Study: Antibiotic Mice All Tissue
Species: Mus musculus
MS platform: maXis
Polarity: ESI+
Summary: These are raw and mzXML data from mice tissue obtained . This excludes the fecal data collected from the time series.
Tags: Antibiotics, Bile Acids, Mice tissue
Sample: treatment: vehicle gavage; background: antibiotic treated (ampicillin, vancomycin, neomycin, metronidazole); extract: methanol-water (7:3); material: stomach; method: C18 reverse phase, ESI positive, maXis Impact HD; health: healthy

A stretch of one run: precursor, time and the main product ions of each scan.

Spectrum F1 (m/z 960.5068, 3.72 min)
-----
mz=242.1489 int=8
mz=257.1254 int=10
mz=350.1680 int=15
mz=353.1794 int=7
mz=370.2075 int=20
mz=463.2546 int=9
mz=481.2393 int=8
mz=483.2885 int=5
mz=498.2651 int=25
mz=499.2693 int=9
mz=500.3162 int=5
mz=583.3601 int=10
mz=594.3237 int=12
mz=611.3478 int=100
mz=612.3504 int=30
mz=613.3505 int=9
mz=719.3719 int=5
mz=960.5087 int=43
-----

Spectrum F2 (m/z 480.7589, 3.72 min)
-----
mz=86.0957 int=47
mz=110.0715 int=34
mz=120.0799 int=56
mz=131.1164 int=48
mz=170.0924 int=94
mz=211.1411 int=40
mz=214.1532 int=37
mz=217.1324 int=100
mz=225.1204 int=43
mz=240.0951 int=62
mz=242.1489 int=95
mz=245.1258 int=65
mz=253.1165 int=55
mz=257.1240 int=85
mz=269.1607 int=38
mz=350.1685 int=69
mz=353.1807 int=35
mz=370.2065 int=69
-----

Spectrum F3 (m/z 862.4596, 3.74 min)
-----
mz=169.0968 int=7
mz=256.1255 int=6
mz=267.1328 int=13
mz=270.1425 int=10
mz=313.2205 int=8
mz=357.1735 int=11
mz=400.2524 int=8
mz=410.2373 int=9
mz=417.2094 int=11
mz=428.2459 int=16
mz=435.2199 int=100
mz=436.2227 int=27
mz=522.2520 int=36
mz=523.2554 int=11
mz=596.3326 int=10
mz=679.3624 int=6
mz=697.3801 int=10
mz=862.4587 int=75
-----

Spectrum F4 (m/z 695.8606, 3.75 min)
-----
mz=110.0709 int=10
mz=182.0802 int=19
mz=183.1494 int=14
mz=187.1397 int=9
mz=199.1081 int=23
mz=263.1377 int=10
mz=270.1455 int=9
mz=357.1761 int=18
mz=362.1706 int=11
mz=375.1874 int=14
mz=380.1783 int=100
mz=381.1812 int=25
mz=407.1854 int=11
mz=451.2121 int=23
mz=471.2433 int=11
mz=636.2912 int=49
mz=637.2933 int=16
mz=656.3541 int=11
-----

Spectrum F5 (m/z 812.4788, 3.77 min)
-----
mz=120.0797 int=8
mz=226.1186 int=62
mz=227.1207 int=8
mz=242.1467 int=8
mz=325.1839 int=13
mz=337.1452 int=9
mz=339.1989 int=25
mz=354.1767 int=9
mz=384.2002 int=10
mz=448.1873 int=8
mz=453.2742 int=8
mz=470.2938 int=100
mz=471.3004 int=24
mz=472.2996 int=8
mz=568.3033 int=11
mz=681.3843 int=13
mz=682.3945 int=9
mz=812.4844 int=29
-----

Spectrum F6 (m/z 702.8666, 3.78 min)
-----
mz=136.0736 int=16
mz=171.1117 int=9
mz=182.0780 int=14
mz=199.1072 int=13
mz=201.1180 int=9
mz=245.1249 int=13
mz=283.1252 int=14
mz=316.1501 int=22
mz=357.1757 int=17
mz=375.1894 int=10
mz=380.1814 int=73
mz=381.1826 int=11
mz=451.2121 int=14
mz=478.2246 int=100
mz=479.2298 int=27
mz=529.2574 int=10
mz=622.2831 int=19
mz=684.3907 int=9
-----

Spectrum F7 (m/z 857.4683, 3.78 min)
-----
mz=147.0796 int=15
mz=183.1469 int=20
mz=187.1058 int=17
mz=211.1418 int=50
mz=226.1186 int=14
mz=227.1729 int=15
mz=229.1515 int=17
mz=240.0971 int=14
mz=385.1748 int=14
mz=471.2545 int=31
mz=473.2701 int=25
mz=584.3333 int=32
mz=585.3379 int=21
mz=653.3669 int=16
mz=671.3707 int=39
mz=672.3711 int=17
mz=744.4054 int=17
mz=857.4701 int=100
-----

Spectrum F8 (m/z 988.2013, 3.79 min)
-----
mz=130.0484 int=4
mz=147.0759 int=49
mz=204.0850 int=4
mz=211.1480 int=5
mz=246.1461 int=31
mz=247.1482 int=7
mz=310.2153 int=11
mz=456.2839 int=100
mz=457.2831 int=22
mz=509.3200 int=4
mz=551.3662 int=11
mz=640.3901 int=4
mz=768.4677 int=6
mz=939.5214 int=6
mz=986.5430 int=5
-----

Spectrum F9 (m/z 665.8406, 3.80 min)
-----
mz=120.0790 int=22
mz=129.1036 int=15
mz=147.0759 int=37
mz=187.1091 int=23
mz=215.1334 int=16
mz=216.0981 int=17
mz=242.1510 int=18
mz=244.0924 int=19
mz=261.1165 int=46
mz=263.1347 int=16
mz=352.2197 int=16
mz=403.1972 int=31
mz=488.2077 int=19
mz=505.2408 int=100
mz=506.2387 int=40
mz=575.2852 int=17
mz=618.3207 int=14
mz=663.3774 int=18
-----

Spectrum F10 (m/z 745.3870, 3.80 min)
-----
mz=147.0735 int=21
mz=159.1124 int=24
mz=187.1057 int=44
mz=226.1171 int=16
mz=242.1508 int=15
mz=246.1433 int=26
mz=290.1138 int=19
mz=300.1945 int=17
mz=347.1008 int=19
mz=419.1518 int=14
mz=515.1939 int=13
mz=533.2029 int=34
mz=548.3156 int=100
mz=549.3179 int=18
mz=639.8365 int=14
mz=676.3730 int=39
mz=677.3849 int=13
mz=745.3829 int=34
-----

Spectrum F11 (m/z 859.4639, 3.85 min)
-----
mz=242.1500 int=11
mz=245.1278 int=5
mz=261.1194 int=18
mz=355.2338 int=10
mz=359.1732 int=14
mz=488.2162 int=7
mz=505.2392 int=100
mz=506.2429 int=28
mz=507.2415 int=6
mz=618.3226 int=10
mz=841.4457 int=5
mz=859.4679 int=25
-----

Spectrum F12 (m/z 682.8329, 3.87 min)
-----
mz=86.0952 int=11
mz=129.1014 int=10
mz=147.0759 int=15
mz=185.1662 int=8
mz=216.0970 int=9
mz=229.1524 int=25
mz=243.1669 int=13
mz=261.1192 int=24
mz=352.2183 int=100
mz=353.2152 int=9
mz=356.2547 int=13
mz=359.1662 int=14
mz=368.1472 int=10
mz=377.1780 int=9
mz=385.1816 int=9
mz=488.2165 int=13
mz=505.2390 int=56
mz=506.2467 int=13
-----

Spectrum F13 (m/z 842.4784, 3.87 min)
-----
mz=147.0767 int=21
mz=156.0749 int=42
mz=171.1143 int=14
mz=203.1000 int=10
mz=215.1382 int=15
mz=226.1186 int=11
mz=234.1123 int=14
mz=255.1450 int=11
mz=263.1329 int=10
mz=330.1768 int=13
mz=330.2354 int=12
mz=354.1781 int=12
mz=370.2083 int=15
mz=465.2882 int=34
mz=578.3828 int=10
mz=693.3747 int=12
mz=840.5112 int=10
mz=842.4806 int=100
-----

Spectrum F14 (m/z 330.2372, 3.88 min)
-----
mz=86.0963 int=71
mz=146.1161 int=100
mz=147.1195 int=12
mz=157.1324 int=8
mz=217.1541 int=5
-----

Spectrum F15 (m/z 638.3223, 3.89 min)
-----
mz=120.0795 int=7
mz=147.0762 int=7
mz=183.1480 int=33
mz=187.1438 int=32
mz=211.1426 int=35
mz=215.1396 int=29
mz=217.1318 int=7
mz=226.1156 int=10
mz=261.1578 int=7
mz=271.1748 int=7
mz=279.1698 int=15
mz=300.1902 int=100
mz=301.1931 int=20
mz=362.2070 int=16
mz=371.2264 int=13
mz=377.1787 int=36
mz=586.3215 int=7
mz=615.2480 int=11
-----

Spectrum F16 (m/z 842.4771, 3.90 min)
-----
mz=201.1200 int=10
mz=215.1328 int=12
mz=217.1350 int=9
mz=229.1510 int=17
mz=257.1240 int=15
mz=298.1775 int=15
mz=315.1637 int=13
mz=412.2182 int=13
mz=483.2892 int=11
mz=525.3165 int=11
mz=526.3202 int=91
mz=527.3199 int=34
mz=612.3320 int=36
mz=613.3318 int=18
mz=627.3317 int=17
mz=711.4022 int=9
mz=839.4674 int=15
mz=840.4761 int=100
-----

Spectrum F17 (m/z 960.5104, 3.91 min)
-----
mz=234.1084 int=9
mz=257.1229 int=9
mz=332.1597 int=4
mz=353.1798 int=12
mz=370.2065 int=17
mz=465.2768 int=10
mz=466.2652 int=12
mz=478.2285 int=100
mz=479.2296 int=28
mz=480.2391 int=5
mz=483.2910 int=31
mz=484.2947 int=12
mz=591.3083 int=10
mz=942.5016 int=5
mz=960.5092 int=42
-----

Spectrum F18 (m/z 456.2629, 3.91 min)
-----
mz=87.0537 int=12
mz=120.0782 int=7
mz=183.1496 int=22
mz=185.0935 int=7
mz=199.1797 int=10
mz=200.1401 int=12
mz=211.1430 int=12
mz=227.1744 int=7
mz=228.1344 int=7
mz=229.1531 int=100
mz=230.1563 int=14
mz=255.1069 int=11
mz=273.1184 int=24
mz=298.1758 int=16
mz=299.1760 int=8
mz=316.1850 int=7
mz=341.1849 int=7
mz=358.2105 int=10
-----

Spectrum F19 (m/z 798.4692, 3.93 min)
-----
mz=183.1495 int=19
mz=185.1278 int=13
mz=211.1434 int=29
mz=282.1808 int=32
mz=368.1886 int=12
mz=386.2028 int=25
mz=395.2625 int=11
mz=413.2750 int=100
mz=414.2778 int=18
mz=466.2285 int=25
mz=483.2578 int=26
mz=579.3132 int=17
mz=596.3336 int=18
mz=649.3659 int=12
mz=650.3525 int=17
mz=667.3773 int=40
mz=668.3849 int=12
mz=798.4691 int=69
-----

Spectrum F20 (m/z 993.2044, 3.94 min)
-----
mz=130.0490 int=8
mz=147.0746 int=48
mz=161.0928 int=12
mz=204.0911 int=6
mz=211.1436 int=6
mz=246.1439 int=23
mz=247.1510 int=6
mz=260.1631 int=10
mz=310.2120 int=15
mz=456.2812 int=100
mz=457.2769 int=26
mz=470.2962 int=20
mz=551.3597 int=14
mz=665.3325 int=6
mz=731.4040 int=11
mz=860.4688 int=7
mz=988.5068 int=7
mz=990.5062 int=8
-----

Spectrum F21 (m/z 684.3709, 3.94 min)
-----
mz=120.0797 int=26
mz=173.1262 int=53
mz=175.1070 int=93
mz=183.1467 int=94
mz=201.1249 int=63
mz=211.1415 int=29
mz=229.1548 int=40
mz=243.1678 int=39
mz=246.1453 int=31
mz=310.2043 int=32
mz=332.1654 int=31
mz=376.1852 int=29
mz=385.2453 int=100
mz=446.2054 int=42
mz=478.2325 int=24
mz=513.3016 int=29
mz=538.3013 int=27
mz=540.7926 int=22
-----

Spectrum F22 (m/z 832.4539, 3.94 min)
-----
mz=129.1013 int=12
mz=159.0891 int=5
mz=214.1550 int=5
mz=217.1344 int=12
mz=226.1198 int=12
mz=234.1089 int=18
mz=237.1295 int=7
mz=242.1516 int=16
mz=245.1273 int=18
mz=257.1234 int=9
mz=332.1587 int=8
mz=355.2338 int=9
mz=460.2132 int=12
mz=478.2284 int=100
mz=479.2347 int=24
mz=480.2300 int=8
mz=591.3091 int=16
mz=832.4506 int=20
-----

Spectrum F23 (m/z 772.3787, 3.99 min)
-----
mz=197.1269 int=10
mz=201.1207 int=8
mz=246.0873 int=7
mz=263.1354 int=7
mz=328.2210 int=100
mz=329.2258 int=21
mz=400.1959 int=10
mz=442.2622 int=32
mz=443.2677 int=9
mz=446.2034 int=30
mz=447.2063 int=9
mz=543.2549 int=13
mz=573.3034 int=10
mz=625.2969 int=16
mz=642.3240 int=27
mz=643.3309 int=6
mz=756.3924 int=10
mz=772.3807 int=34
-----

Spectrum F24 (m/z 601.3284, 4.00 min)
-----
mz=130.0482 int=22
mz=147.0732 int=65
mz=211.1404 int=23
mz=217.1327 int=30
mz=229.1507 int=16
mz=234.1053 int=80
mz=240.0953 int=13
mz=242.1465 int=26
mz=245.1250 int=36
mz=257.1234 int=16
mz=332.1608 int=22
mz=377.1840 int=27
mz=392.2174 int=13
mz=478.2263 int=100
mz=479.2326 int=20
mz=489.2589 int=14
mz=491.2363 int=15
mz=591.3062 int=12
-----

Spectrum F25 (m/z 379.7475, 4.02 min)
-----
mz=86.0953 int=48
mz=120.0791 int=29
mz=138.0659 int=10
mz=157.1047 int=11
mz=166.0835 int=14
mz=183.1483 int=41
mz=185.1023 int=19
mz=199.1812 int=15
mz=203.1225 int=10
mz=207.1104 int=13
mz=209.1459 int=10
mz=211.1417 int=35
mz=237.1305 int=17
mz=253.1623 int=100
mz=254.1637 int=15
mz=270.1890 int=34
mz=282.1581 int=18
mz=376.2196 int=13
-----

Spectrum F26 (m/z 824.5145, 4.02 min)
-----
mz=101.0685 int=10
mz=199.1786 int=8
mz=226.1158 int=57
mz=227.1163 int=8
mz=227.1741 int=9
mz=337.1493 int=11
mz=339.1975 int=27
mz=340.2017 int=7
mz=354.1733 int=7
mz=355.2262 int=13
mz=452.2831 int=7
mz=453.2683 int=9
mz=470.2922 int=100
mz=471.2949 int=27
mz=580.3320 int=11
mz=598.3490 int=10
mz=693.4167 int=15
mz=824.5109 int=20
-----

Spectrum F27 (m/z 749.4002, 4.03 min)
-----
mz=147.0772 int=9
mz=161.0914 int=5
mz=183.1470 int=5
mz=187.1059 int=100
mz=188.1091 int=17
mz=211.1413 int=4
mz=261.1539 int=5
mz=300.1876 int=18
mz=370.2086 int=5
mz=457.2366 int=21
mz=458.2505 int=4
mz=460.2115 int=6
mz=498.2649 int=6
mz=573.2968 int=11
mz=574.3053 int=5
mz=626.3142 int=8
mz=739.4083 int=16
mz=740.4042 int=9
-----

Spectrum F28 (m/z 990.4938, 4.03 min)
-----
mz=226.1176 int=13
mz=279.1298 int=7
mz=354.1727 int=39
mz=355.1818 int=11
mz=377.1764 int=17
mz=378.1835 int=7
mz=443.2392 int=6
mz=456.2799 int=8
mz=490.2629 int=6
mz=501.2394 int=28
mz=502.2400 int=10
mz=505.2385 int=6
mz=586.3311 int=9
mz=587.3414 int=7
mz=614.3251 int=94
mz=615.3289 int=31
mz=616.3373 int=7
mz=990.4948 int=100
-----

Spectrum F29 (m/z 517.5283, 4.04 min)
-----
mz=86.0962 int=26
mz=110.0713 int=100
mz=120.0799 int=32
mz=126.0563 int=18
mz=129.1001 int=53
mz=136.0783 int=24
mz=141.0998 int=19
mz=156.0740 int=25
mz=159.0905 int=57
mz=166.0601 int=48
mz=171.1149 int=21
mz=186.1211 int=25
mz=207.1117 int=19
mz=209.1353 int=21
mz=237.1324 int=50
mz=257.1145 int=20
mz=263.1376 int=25
mz=488.2797 int=27
-----

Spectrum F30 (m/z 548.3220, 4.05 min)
-----
mz=86.0949 int=5
mz=157.0977 int=5
mz=157.1328 int=7
mz=183.1473 int=6
mz=185.0913 int=7
mz=185.1254 int=8
mz=202.0795 int=4
mz=211.1425 int=8
mz=229.1520 int=100
mz=230.1549 int=10
mz=256.1637 int=4
mz=263.1362 int=6
mz=280.1622 int=5
mz=298.1757 int=12
mz=316.1856 int=17
mz=429.2419 int=5
mz=457.2343 int=12
mz=526.3107 int=9
-----

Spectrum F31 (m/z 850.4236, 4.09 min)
-----
mz=147.0743 int=7
mz=183.1456 int=7
mz=187.1423 int=12
mz=204.0820 int=14
mz=211.1402 int=19
mz=215.1392 int=21
mz=229.1498 int=9
mz=248.1176 int=7
mz=261.1494 int=7
mz=282.1812 int=10
mz=300.1901 int=100
mz=301.1880 int=13
mz=310.1664 int=7
mz=328.1853 int=8
mz=362.2086 int=16
mz=371.2309 int=19
mz=391.1890 int=7
mz=848.4526 int=8
-----

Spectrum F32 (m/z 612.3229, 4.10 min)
-----
mz=86.0956 int=16
mz=146.1176 int=15
mz=211.1437 int=18
mz=239.1125 int=26
mz=240.0961 int=35
mz=245.1842 int=31
mz=257.1222 int=89
mz=325.1839 int=30
mz=330.2007 int=31
mz=352.1951 int=28
mz=353.1796 int=97
mz=370.2084 int=100
mz=424.2574 int=22
mz=451.2639 int=25
mz=452.2490 int=45
mz=469.2737 int=42
mz=596.3737 int=46
mz=597.3795 int=15
-----

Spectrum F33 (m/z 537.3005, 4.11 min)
-----
mz=120.0786 int=19
mz=217.1321 int=100
mz=218.1374 int=10
mz=235.1058 int=10
mz=242.1473 int=17
mz=245.1279 int=70
mz=246.1303 int=14
mz=253.1189 int=33
mz=257.1254 int=23
mz=350.1681 int=81
mz=351.1689 int=24
mz=353.1819 int=10
mz=355.2281 int=10
mz=368.1603 int=13
mz=370.2061 int=23
mz=385.1792 int=10
mz=483.2905 int=11
mz=498.2669 int=19
-----

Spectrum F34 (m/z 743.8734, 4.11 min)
-----
mz=147.0736 int=9
mz=242.1514 int=12
mz=243.1082 int=23
mz=260.1581 int=27
mz=357.1767 int=11
mz=359.1684 int=16
mz=374.1990 int=26
mz=390.2362 int=23
mz=392.1749 int=11
mz=487.2259 int=14
mz=488.2184 int=9
mz=601.2985 int=23
mz=609.2773 int=8
mz=618.3200 int=100
mz=619.3272 int=24
mz=735.3633 int=9
mz=735.8530 int=9
mz=743.8746 int=33
-----

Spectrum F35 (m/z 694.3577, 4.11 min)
-----
mz=159.1116 int=100
mz=160.1151 int=9
mz=187.1068 int=58
mz=188.1124 int=4
mz=217.1173 int=22
mz=226.1542 int=5
mz=229.1525 int=6
mz=301.1494 int=22
mz=413.2336 int=4
-----

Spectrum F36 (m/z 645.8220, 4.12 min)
-----
mz=110.0698 int=17
mz=129.1033 int=24
mz=159.0871 int=19
mz=169.1295 int=20
mz=180.1009 int=21
mz=183.1488 int=81
mz=187.1079 int=33
mz=187.1424 int=44
mz=201.1236 int=26
mz=211.1454 int=40
mz=215.1380 int=67
mz=233.1589 int=17
mz=263.1370 int=40
mz=300.1901 int=100
mz=301.1999 int=18
mz=362.2102 int=21
mz=371.2283 int=20
mz=644.0063 int=43
-----

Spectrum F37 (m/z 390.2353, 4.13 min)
-----
mz=84.0808 int=4
mz=86.0952 int=9
mz=99.8852 int=5
mz=110.0706 int=6
mz=120.0791 int=41
mz=159.0909 int=5
mz=164.0684 int=6
mz=180.0994 int=84
mz=181.1023 int=15
mz=183.1513 int=14
mz=211.1418 int=6
mz=217.1242 int=4
mz=240.0933 int=6
mz=258.1062 int=4
mz=277.1531 int=100
mz=278.1559 int=13
mz=364.1943 int=5
-----

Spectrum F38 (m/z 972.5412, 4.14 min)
-----
mz=226.1135 int=44
mz=242.1479 int=19
mz=245.1263 int=22
mz=279.1334 int=20
mz=354.1739 int=42
mz=355.1690 int=18
mz=358.1741 int=22
mz=377.1808 int=53
mz=407.1915 int=19
mz=471.2545 int=25
mz=483.2905 int=38
mz=596.3732 int=66
mz=673.3513 int=100
mz=674.3514 int=29
mz=768.4602 int=40
mz=769.4681 int=22
mz=970.5544 int=38
mz=972.5433 int=43
-----

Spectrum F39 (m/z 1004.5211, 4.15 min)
-----
mz=147.0418 int=17
mz=147.0745 int=28
mz=161.0923 int=12
mz=226.1140 int=20
mz=257.1267 int=12
mz=325.1823 int=15
mz=354.1728 int=30
mz=355.1767 int=13
mz=372.1880 int=40
mz=373.1785 int=16
mz=456.2733 int=39
mz=457.2764 int=14
mz=505.2456 int=14
mz=611.3418 int=38
mz=612.3370 int=16
mz=1001.5198 int=26
mz=1002.5365 int=17
mz=1004.5180 int=100
-----

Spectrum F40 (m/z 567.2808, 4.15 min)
-----
mz=120.0768 int=23
mz=130.0480 int=22
mz=147.0744 int=55
mz=201.1171 int=20
mz=213.1216 int=23
mz=217.1312 int=20
mz=241.1144 int=31
mz=244.0899 int=38
mz=245.1248 int=24
mz=261.1152 int=71
mz=262.1156 int=23
mz=359.1674 int=52
mz=360.1560 int=20
mz=369.1725 int=100
mz=370.1772 int=23
mz=488.2101 int=32
mz=505.2316 int=39
mz=516.2410 int=75
-----

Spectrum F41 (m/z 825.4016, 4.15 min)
-----
mz=136.0765 int=9
mz=213.1253 int=8
mz=226.1108 int=13
mz=229.1558 int=16
mz=243.1051 int=13
mz=245.1277 int=8
mz=260.1567 int=26
mz=300.1916 int=11
mz=316.1847 int=13
mz=357.1782 int=11
mz=374.1971 int=12
mz=487.2263 int=15
mz=514.3126 int=9
mz=618.3140 int=100
mz=619.3167 int=34
mz=620.3216 int=11
mz=817.3760 int=8
mz=825.4020 int=45
-----

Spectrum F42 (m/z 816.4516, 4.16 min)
-----
mz=120.0792 int=8
mz=217.1306 int=7
mz=227.1729 int=9
mz=234.1061 int=13
mz=245.1281 int=10
mz=257.1252 int=16
mz=300.1875 int=31
mz=332.1591 int=12
mz=387.1614 int=21
mz=404.1889 int=37
mz=405.1952 int=6
mz=478.2233 int=100
mz=479.2272 int=28
mz=499.2633 int=10
mz=517.2722 int=30
mz=518.2800 int=6
mz=591.3075 int=14
mz=816.4486 int=10
-----

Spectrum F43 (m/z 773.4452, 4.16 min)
-----
mz=86.0948 int=18
mz=129.1006 int=26
mz=136.0732 int=21
mz=183.1465 int=69
mz=201.1233 int=20
mz=211.1404 int=79
mz=226.1174 int=21
mz=242.1474 int=29
mz=285.1514 int=28
mz=299.1646 int=38
mz=310.2128 int=55
mz=367.2269 int=21
mz=398.2390 int=29
mz=467.2995 int=18
mz=495.2844 int=85
mz=496.2861 int=18
mz=608.3691 int=49
mz=773.4458 int=100
-----

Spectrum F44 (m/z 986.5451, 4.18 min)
-----
mz=183.1514 int=8
mz=226.1140 int=8
mz=300.1939 int=8
mz=314.2051 int=8
mz=354.1757 int=15
mz=358.1775 int=13
mz=411.2621 int=10
mz=471.2601 int=22
mz=618.3270 int=12
mz=671.3816 int=8
mz=672.3598 int=7
mz=673.3510 int=100
mz=674.3547 int=52
mz=675.3593 int=9
mz=784.4572 int=85
mz=785.4579 int=32
mz=787.4628 int=8
mz=986.5489 int=63
-----

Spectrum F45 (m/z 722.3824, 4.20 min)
-----
mz=211.1460 int=6
mz=216.0984 int=7
mz=257.1253 int=6
mz=260.1591 int=12
mz=344.1584 int=7
mz=359.1720 int=6
mz=374.1549 int=11
mz=374.2025 int=12
mz=472.2174 int=6
mz=487.2301 int=15
mz=600.2692 int=10
mz=601.2960 int=14
mz=602.3049 int=7
mz=618.3254 int=100
mz=619.3265 int=37
mz=620.3309 int=6
mz=713.3582 int=25
mz=714.3641 int=9
-----

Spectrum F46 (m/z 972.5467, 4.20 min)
-----
mz=226.1162 int=10
mz=246.1396 int=7
mz=257.1235 int=6
mz=344.1943 int=8
mz=353.1830 int=19
mz=354.1789 int=11
mz=370.2061 int=14
mz=438.2717 int=7
mz=465.2812 int=8
mz=466.2668 int=14
mz=483.2924 int=27
mz=484.2931 int=7
mz=490.2651 int=100
mz=491.2689 int=32
mz=603.3501 int=11
mz=727.4117 int=8
mz=826.4774 int=10
mz=972.5540 int=43
-----

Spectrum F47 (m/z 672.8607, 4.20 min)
-----
mz=147.0771 int=31
mz=183.1492 int=16
mz=193.0838 int=18
mz=201.1217 int=15
mz=211.1445 int=19
mz=217.1350 int=16
mz=229.1530 int=20
mz=234.1058 int=68
mz=242.1480 int=26
mz=298.1757 int=27
mz=332.1541 int=19
mz=376.2207 int=90
mz=377.2250 int=30
mz=463.2514 int=27
mz=478.2310 int=100
mz=479.2305 int=35
mz=508.3118 int=23
mz=513.2772 int=14
-----

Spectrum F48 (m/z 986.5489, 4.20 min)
-----
mz=177.0544 int=8
mz=201.1221 int=7
mz=226.1164 int=11
mz=354.1771 int=16
mz=358.1746 int=8
mz=391.1950 int=9
mz=471.2552 int=29
mz=472.2625 int=8
mz=519.2549 int=8
mz=598.2898 int=7
mz=671.3807 int=7
mz=672.3809 int=7
mz=673.3517 int=100
mz=674.3504 int=33
mz=675.3478 int=7
mz=784.4565 int=50
mz=785.4590 int=26
mz=986.5490 int=47
-----

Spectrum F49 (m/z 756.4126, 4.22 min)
-----
mz=187.1067 int=5
mz=201.1227 int=100
mz=202.1286 int=14
mz=314.2028 int=8
mz=370.2113 int=4
mz=498.2630 int=5
mz=573.3040 int=6
mz=626.3224 int=5
mz=739.4077 int=14
mz=740.4105 int=4
-----

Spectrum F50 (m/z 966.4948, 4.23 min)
-----
mz=226.1211 int=27
mz=227.1087 int=10
mz=242.1533 int=13
mz=261.1598 int=11
mz=316.0778 int=11
mz=339.1966 int=9
mz=354.1805 int=14
mz=407.1897 int=100
mz=408.1944 int=27
mz=451.2232 int=21
mz=483.2954 int=15
mz=484.3020 int=9
mz=505.2285 int=9
mz=579.2875 int=9
mz=632.2994 int=15
mz=727.4110 int=11
mz=858.4257 int=9
mz=952.4979 int=10
-----

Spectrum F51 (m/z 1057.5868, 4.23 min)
-----
mz=201.1211 int=9
mz=207.0629 int=6
mz=226.1225 int=7
mz=337.1537 int=6
mz=354.1712 int=16
mz=471.2568 int=17
mz=558.2852 int=9
mz=559.2985 int=7
mz=744.3875 int=76
mz=745.3930 int=31
mz=746.3955 int=8
mz=784.4586 int=25
mz=785.4682 int=17
mz=857.4728 int=6
mz=871.4871 int=32
mz=872.5031 int=12
mz=873.4980 int=8
mz=1057.5909 int=100
-----

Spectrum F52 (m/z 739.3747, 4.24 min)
-----
mz=216.0984 int=7
mz=242.1478 int=6
mz=243.1105 int=8
mz=243.1338 int=8
mz=257.1232 int=7
mz=260.1587 int=11
mz=344.1587 int=8
mz=359.1695 int=10
mz=374.2038 int=11
mz=472.2147 int=10
mz=487.2284 int=14
mz=600.2736 int=13
mz=601.2919 int=13
mz=618.3221 int=100
mz=619.3268 int=36
mz=620.3248 int=10
mz=731.4098 int=13
mz=732.4048 int=7
-----

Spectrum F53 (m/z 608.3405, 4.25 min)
-----
mz=120.0667 int=14
mz=147.0791 int=12
mz=199.1815 int=11
mz=211.1440 int=10
mz=217.1328 int=72
mz=234.1064 int=27
mz=242.1513 int=19
mz=245.1265 int=59
mz=246.1264 int=13
mz=257.1212 int=11
mz=267.1359 int=16
mz=346.1765 int=11
mz=355.2339 int=13
mz=364.1859 int=100
mz=365.1902 int=28
mz=368.1596 int=11
mz=385.1829 int=14
mz=478.2309 int=18
-----

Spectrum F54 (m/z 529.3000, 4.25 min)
-----
mz=136.0723 int=9
mz=173.1279 int=27
mz=185.0912 int=9
mz=187.1064 int=100
mz=187.1389 int=10
mz=188.1086 int=11
mz=201.1217 int=55
mz=202.1203 int=7
mz=215.1387 int=9
mz=221.1257 int=12
mz=249.1242 int=10
mz=269.1567 int=9
mz=274.1383 int=12
mz=279.1661 int=16
mz=314.2053 int=12
mz=344.1939 int=14
mz=358.1738 int=24
mz=471.2590 int=7
-----

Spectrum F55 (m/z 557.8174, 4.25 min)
-----
mz=86.0954 int=12
mz=129.1046 int=9
mz=159.0891 int=7
mz=183.1458 int=8
mz=197.1262 int=8
mz=201.1223 int=10
mz=240.0998 int=16
mz=242.1511 int=9
mz=243.1443 int=7
mz=257.1235 int=14
mz=263.1380 int=100
mz=264.1411 int=20
mz=277.1157 int=10
mz=314.2073 int=13
mz=353.1797 int=7
mz=370.2162 int=13
mz=466.2819 int=8
mz=483.2971 int=9
-----

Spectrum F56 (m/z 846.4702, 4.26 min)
-----
mz=129.0993 int=19
mz=177.0531 int=16
mz=211.1458 int=22
mz=217.1307 int=21
mz=242.1459 int=19
mz=243.1076 int=15
mz=245.1250 int=16
mz=257.1252 int=19
mz=353.1819 int=23
mz=359.1664 int=22
mz=364.1859 int=31
mz=370.2120 int=28
mz=374.2057 int=34
mz=483.2871 int=29
mz=487.2334 int=26
mz=601.2986 int=17
mz=618.3216 int=100
mz=619.3259 int=27
-----

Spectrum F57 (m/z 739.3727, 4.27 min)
-----
mz=86.0976 int=10
mz=227.1704 int=9
mz=243.1278 int=26
mz=244.0918 int=33
mz=260.1583 int=18
mz=343.1595 int=19
mz=343.1983 int=9
mz=344.1584 int=13
mz=359.1683 int=10
mz=374.1996 int=11
mz=390.1955 int=15
mz=472.2193 int=12
mz=487.2280 int=14
mz=600.3040 int=11
mz=601.2964 int=19
mz=618.3245 int=100
mz=619.3331 int=45
mz=731.4046 int=17
-----

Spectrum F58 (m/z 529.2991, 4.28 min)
-----
mz=120.0767 int=14
mz=129.1013 int=14
mz=136.0748 int=19
mz=166.0857 int=9
mz=173.1254 int=41
mz=183.1484 int=13
mz=185.1312 int=11
mz=185.1596 int=16
mz=187.1084 int=100
mz=201.1209 int=53
mz=211.1378 int=11
mz=213.1599 int=20
mz=256.1397 int=9
mz=274.1430 int=10
mz=306.1403 int=9
mz=358.1709 int=20
mz=369.2098 int=10
mz=471.2533 int=12
-----

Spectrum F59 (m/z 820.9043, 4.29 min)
-----
mz=242.1467 int=5
mz=243.1031 int=5
mz=260.1590 int=12
mz=261.1652 int=4
mz=359.1723 int=5
mz=374.2032 int=9
mz=479.2112 int=6
mz=487.2273 int=10
mz=507.2187 int=6
mz=600.3072 int=5
mz=601.2991 int=12
mz=618.3204 int=100
mz=619.3256 int=37
mz=620.3235 int=5
mz=635.2714 int=8
mz=731.3970 int=7
mz=763.3286 int=4
mz=818.4429 int=4
-----

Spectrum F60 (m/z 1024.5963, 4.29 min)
-----
mz=120.0807 int=10
mz=342.2397 int=13
mz=351.1968 int=10
mz=354.1744 int=10
mz=358.2053 int=8
mz=386.1995 int=38
mz=387.1978 int=6
mz=429.2776 int=8
mz=483.2465 int=12
mz=596.3317 int=13
mz=597.3453 int=7
mz=639.4029 int=58
mz=640.3986 int=23
mz=641.4041 int=9
mz=665.3605 int=7
mz=683.3660 int=48
mz=684.3708 int=17
mz=1024.5956 int=100
-----

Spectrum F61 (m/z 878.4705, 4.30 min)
-----
mz=217.1317 int=5
mz=243.1077 int=8
mz=245.1268 int=6
mz=358.2096 int=5
mz=359.1700 int=17
mz=374.2004 int=13
mz=376.1957 int=5
mz=487.2277 int=15
mz=488.2256 int=4
mz=505.2434 int=4
mz=601.2912 int=9
mz=602.2961 int=5
mz=618.3208 int=100
mz=619.3235 int=41
mz=620.3290 int=11
mz=730.3466 int=5
mz=747.3819 int=6
mz=878.4709 int=20
-----

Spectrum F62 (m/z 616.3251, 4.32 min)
-----
mz=226.1172 int=41
mz=242.1476 int=21
mz=243.1091 int=28
mz=243.1365 int=22
mz=260.1588 int=15
mz=339.1648 int=13
mz=354.1760 int=63
mz=357.1761 int=15
mz=359.1700 int=32
mz=374.2006 int=19
mz=376.1970 int=18
mz=389.2170 int=13
mz=487.2272 int=29
mz=501.2438 int=65
mz=502.2468 int=23
mz=586.3335 int=25
mz=601.2981 int=25
mz=614.3259 int=100
-----

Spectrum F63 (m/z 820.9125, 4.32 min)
-----
mz=175.1073 int=15
mz=183.1466 int=22
mz=211.1463 int=15
mz=260.1606 int=14
mz=332.1645 int=13
mz=385.2457 int=40
mz=411.1875 int=100
mz=412.1889 int=31
mz=446.2060 int=15
mz=468.3138 int=18
mz=480.2697 int=20
mz=614.3275 int=38
mz=615.3325 int=16
mz=618.3204 int=68
mz=619.3260 int=35
mz=727.3809 int=21
mz=817.4763 int=21
mz=818.4938 int=16
-----

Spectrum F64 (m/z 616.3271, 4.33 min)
-----
mz=217.1321 int=22
mz=226.1175 int=68
mz=242.1491 int=36
mz=243.1089 int=38
mz=243.1365 int=29
mz=260.1603 int=28
mz=339.1653 int=24
mz=354.1762 int=83
mz=355.1793 int=20
mz=359.1703 int=55
mz=374.2009 int=20
mz=376.1976 int=22
mz=487.2256 int=33
mz=501.2430 int=88
mz=502.2471 int=25
mz=586.3298 int=24
mz=601.2958 int=25
mz=614.3283 int=100
-----

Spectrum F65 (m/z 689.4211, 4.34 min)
-----
mz=120.0804 int=6
mz=183.1503 int=5
mz=199.1792 int=33
mz=200.1835 int=5
mz=211.1440 int=9
mz=217.1318 int=44
mz=218.1355 int=6
mz=227.1748 int=51
mz=228.1774 int=10
mz=245.1275 int=52
mz=246.1325 int=7
mz=253.1187 int=18
mz=332.1587 int=6
mz=340.2578 int=7
mz=350.1698 int=100
mz=351.1714 int=18
mz=463.2531 int=10
mz=464.2607 int=5
-----

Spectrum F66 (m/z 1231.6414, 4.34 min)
-----
mz=207.0613 int=5
mz=411.1857 int=5
mz=480.2783 int=14
mz=481.3002 int=5
mz=482.2925 int=5
mz=498.2866 int=6
mz=538.2834 int=8
mz=614.3188 int=7
mz=618.3231 int=25
mz=619.3204 int=10
mz=712.3785 int=6
mz=732.4302 int=6
mz=825.4816 int=6
mz=878.4594 int=5
mz=1101.5795 int=5
mz=1168.5742 int=5
mz=1194.8066 int=6
mz=1231.6495 int=100
-----

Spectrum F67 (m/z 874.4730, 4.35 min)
-----
mz=260.1645 int=5
mz=374.2036 int=8
mz=376.2180 int=5
mz=462.2732 int=5
mz=463.1830 int=4
mz=480.2788 int=12
mz=481.2809 int=5
mz=487.2259 int=7
mz=501.2441 int=7
mz=601.2988 int=5
mz=614.3248 int=60
mz=615.3332 int=23
mz=616.3301 int=11
mz=616.8290 int=6
mz=618.3231 int=100
mz=619.3237 int=23
mz=730.3601 int=4
mz=747.3855 int=5
-----

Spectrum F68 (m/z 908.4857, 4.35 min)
-----
mz=177.0547 int=18
mz=211.1489 int=16
mz=245.1261 int=23
mz=257.1180 int=23
mz=325.1865 int=19
mz=352.1845 int=16
mz=353.1800 int=52
mz=354.1745 int=25
mz=370.2067 int=70
mz=426.2020 int=79
mz=463.1794 int=71
mz=464.1897 int=50
mz=465.1838 int=25
mz=465.2824 int=26
mz=466.2682 int=29
mz=483.2931 int=100
mz=484.2972 int=18
mz=539.2783 int=17
-----

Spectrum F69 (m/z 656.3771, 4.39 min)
-----
mz=110.0720 int=19
mz=129.1017 int=18
mz=141.1017 int=23
mz=169.0966 int=75
mz=201.1242 int=21
mz=203.1362 int=19
mz=217.1331 int=35
mz=242.1493 int=43
mz=243.1349 int=19
mz=243.1705 int=46
mz=244.1109 int=45
mz=245.1294 int=23
mz=300.1933 int=100
mz=301.1945 int=37
mz=332.1629 int=19
mz=353.1811 int=19
mz=370.2067 int=23
mz=591.3224 int=29
-----

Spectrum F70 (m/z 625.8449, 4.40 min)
-----
mz=86.0981 int=5
mz=217.1351 int=6
mz=245.1276 int=4
mz=426.2023 int=6
mz=622.0308 int=46
mz=623.0325 int=100
mz=624.0388 int=19
-----

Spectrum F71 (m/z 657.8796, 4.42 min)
-----
mz=217.1337 int=4
mz=227.1760 int=16
mz=243.1707 int=6
mz=245.1294 int=10
mz=320.1624 int=100
mz=321.1662 int=20
mz=433.2499 int=12
mz=591.3185 int=7
-----

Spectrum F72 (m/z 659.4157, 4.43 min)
-----
mz=120.0786 int=9
mz=129.1026 int=8
mz=199.1833 int=27
mz=211.1448 int=9
mz=216.0979 int=7
mz=217.1347 int=35
mz=223.1061 int=18
mz=224.1107 int=6
mz=227.1764 int=48
mz=228.1804 int=11
mz=243.1345 int=5
mz=243.1704 int=7
mz=245.1300 int=28
mz=320.1619 int=100
mz=321.1665 int=20
mz=358.2173 int=5
mz=433.2450 int=7
mz=591.3192 int=4
-----

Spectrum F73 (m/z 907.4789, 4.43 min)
-----
mz=226.1191 int=43
mz=229.1456 int=26
mz=373.2033 int=30
mz=414.2746 int=32
mz=471.2645 int=41
mz=486.2762 int=75
mz=526.3247 int=50
mz=682.4097 int=55
mz=712.3803 int=25
mz=712.4425 int=85
mz=713.4530 int=30
mz=793.9202 int=32
mz=794.3956 int=45
mz=794.8594 int=26
mz=903.5442 int=100
mz=904.4858 int=28
mz=904.5362 int=97
mz=907.4860 int=26
-----

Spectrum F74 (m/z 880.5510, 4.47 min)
-----
mz=211.1452 int=9
mz=229.1561 int=26
mz=242.1501 int=32
mz=298.1774 int=38
mz=316.1857 int=25
mz=355.2323 int=21
mz=452.2876 int=14
mz=526.3256 int=100
mz=527.3271 int=33
mz=539.3191 int=19
mz=565.3712 int=17
mz=618.3262 int=21
mz=624.4081 int=10
mz=634.3942 int=9
mz=639.4135 int=10
mz=652.4032 int=60
mz=653.4076 int=24
mz=880.5525 int=50
-----
